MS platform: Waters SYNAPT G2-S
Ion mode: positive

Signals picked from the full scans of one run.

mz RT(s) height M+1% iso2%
237.087 79 1.4e3 - -
406.096 79 1.1e3 - -
162.113 79 9.2e2 - -
308.999 79 5.0e2 - -
401.067 79 4.8e2 - -
144.993 79 4.2e2 - -
159.028 79 4.0e2 - -
199.058 82 2.2e3 - -
166.123 82 1.5e3 - -
283.126 82 7.1e2 - -
227.052 82 5.2e2 - -
187.057 87 2.7e3 - -
147.047 87 2.6e3 - -
159.065 87 2.4e3 - -
261.098 87 2.3e3 - -
251.137 87 2.3e3 - -
140.082 87 2.2e3 - -
108.045 87 2.1e3 - -
197.044 87 1.6e3 - -
395.082 87 8.5e2 - -
413.265 87 7.6e2 - -
112.956 87 6.0e2 - -
244.061 91 1.9e3 - -
190.933 91 1.3e3 - -
322.037 91 1.0e3 - -
243.074 91 9.8e2 - -
268.910 91 7.3e2 - -
159.957 91 5.4e2 - -
191.941 91 5.2e2 - -
164.986 91 5.2e2 - -
214.108 91 3.3e2 - -
279.094 94 2.5e3 - -
196.133 94 1.8e3 - -
113.964 94 1.8e3 - -
195.912 94 1.6e3 - -
209.041 94 1.5e3 - -
137.988 94 1.5e3 - -
126.972 94 6.9e2 - -
151.923 94 6.4e2 - -
111.056 94 5.0e2 - -
303.986 99 2.4e3 - -
237.978 99 1.8e3 - -
143.034 107 2.7e3 - -
303.070 107 2.7e3 - -
241.069 107 2.6e3 - -
126.056 107 2.4e3 - -
132.066 107 2.0e3 - -
342.118 107 1.8e3 - -
357.079 107 1.7e3 - -
162.022 107 1.3e3 - -
162.092 111 1.8e3 - -
225.123 116 2.7e3 - -
440.155 116 2.7e3 - -
183.064 116 2.5e3 - -
239.140 116 2.3e3 - -
299.108 116 2.1e3 - -
415.117 116 2.0e3 - -
145.063 116 1.9e3 - -
264.123 116 1.9e3 - -
408.127 116 1.8e3 - -
307.166 116 1.8e3 - -
148.076 116 1.5e3 - -
232.097 119 2.7e3 - -
297.093 119 2.6e3 - -
216.102 119 2.6e3 - -
267.083 119 2.2e3 - -
410.144 119 2.2e3 - -
208.133 119 2.2e3 - -
264.086 119 2.1e3 - -
123.081 119 2.0e3 - -
169.049 119 1.8e3 - -
121.065 119 1.7e3 - -
398.143 119 1.3e3 - -
246.112 123 2.7e3 - -
119.050 123 2.6e3 - -
280.118 123 2.6e3 - -
425.105 123 2.3e3 - -
265.068 123 2.3e3 - -
351.106 123 2.1e3 - -
369.116 123 2.0e3 - -
182.118 123 1.8e3 - -
394.112 123 1.8e3 - -
244.096 123 1.7e3 - -
227.139 128 2.5e3 - -
205.048 128 2.4e3 - -
449.104 128 2.4e3 - -
269.100 128 2.0e3 - -
278.139 128 2.0e3 - -
443.152 128 2.0e3 - -
438.139 128 1.5e3 - -
467.151 128 1.4e3 - -
249.111 131 2.4e3 - -
105.070 131 2.2e3 - -
135.081 131 1.8e3 - -
491.116 131 1.6e3 - -
290.104 140 2.1e3 - -
316.121 145 2.6e3 - -
332.075 145 2.6e3 - -
247.057 145 2.2e3 - -
189.091 148 2.6e3 - -
235.096 148 2.4e3 - -
253.105 148 2.2e3 - -
419.095 148 2.1e3 - -
297.132 148 2.0e3 - -
189.055 148 1.9e3 - -
293.136 148 1.9e3 - -
478.134 148 1.8e3 - -
435.127 148 1.5e3 - -
180.139 148 1.5e3 - -
243.063 148 1.0e3 - -
321.095 148 8.8e2 - -
291.122 152 1.5e3 - -
471.181 152 1.3e3 - -
107.086 157 2.3e3 - -
493.166 157 2.1e3 - -
403.098 157 2.0e3 - -
131.086 157 2.0e3 - -
121.102 157 1.7e3 - -
453.172 157 1.7e3 - -
439.157 157 1.6e3 - -
257.080 157 1.2e3 - -
433.110 160 2.4e3 - -
133.065 160 2.3e3 - -
137.096 160 2.3e3 - -
119.086 160 2.2e3 - -
128.062 160 7.4e2 - -
151.112 165 9.6e2 - -
173.097 165 8.0e2 - -
194.003 169 1.9e3 - -
219.101 173 2.6e3 - -
417.114 173 1.4e3 - -
189.127 173 7.0e2 - -
215.069 173 5.8e2 - -
231.062 177 2.4e3 - -
133.102 177 1.9e3 - -
451.157 177 1.5e3 - -
339.141 177 1.1e3 - -
475.119 177 1.1e3 - -
241.086 177 6.6e2 - -
161.096 181 2.6e3 - -
275.128 181 1.9e3 - -
351.104 181 1.8e3 - -
405.115 181 1.6e3 - -
253.142 181 1.3e3 - -
153.092 181 1.0e3 - -
187.126 181 8.9e2 - -
143.086 181 7.1e2 - -
288.103 181 6.8e2 - -
138.055 181 6.0e2 - -
209.116 185 2.3e3 - -
172.976 185 2.3e3 - -
247.132 185 2.3e3 - -
374.253 185 1.5e3 - -
348.147 185 9.6e2 - -
429.115 185 7.9e2 - -
315.121 185 6.9e2 - -
269.149 189 2.3e3 - -
217.084 189 2.0e3 - -
313.115 189 1.9e3 - -
195.101 189 1.6e3 - -
331.229 189 1.5e3 - -
119.050 189 1.3e3 - -
411.162 189 1.2e3 - -
303.121 189 6.7e2 - -
337.162 194 1.2e3 - -
173.132 194 9.5e2 - -
405.080 194 5.5e2 - -
299.088 194 4.6e2 - -
293.100 197 2.3e3 - -
279.120 197 1.6e3 - -
371.130 197 1.6e3 - -
203.107 197 1.3e3 - -
257.079 197 8.3e2 - -
260.095 197 7.5e2 - -
391.136 197 7.0e2 - -
473.104 197 6.7e2 - -
217.105 197 6.2e2 - -
301.105 197 6.0e2 - -
287.146 202 2.2e3 - -
277.105 202 2.0e3 - -
291.120 202 2.0e3 - -
448.252 202 1.2e3 - -
403.102 202 8.9e2 - -
408.132 202 7.6e2 - -
152.986 202 4.7e2 - -
225.043 205 2.1e3 - -
239.125 205 1.8e3 - -
263.128 205 1.7e3 - -
371.168 205 1.7e3 - -
229.141 205 1.0e3 - -
431.094 205 8.0e2 - -
311.092 205 6.3e2 - -
447.196 209 2.4e3 - -
177.031 209 2.2e3 - -
161.060 209 1.5e3 - -
319.116 209 1.3e3 - -
152.063 209 8.2e2 - -
489.136 209 5.4e2 - -
269.079 209 4.7e2 - -
307.152 214 1.3e3 - -
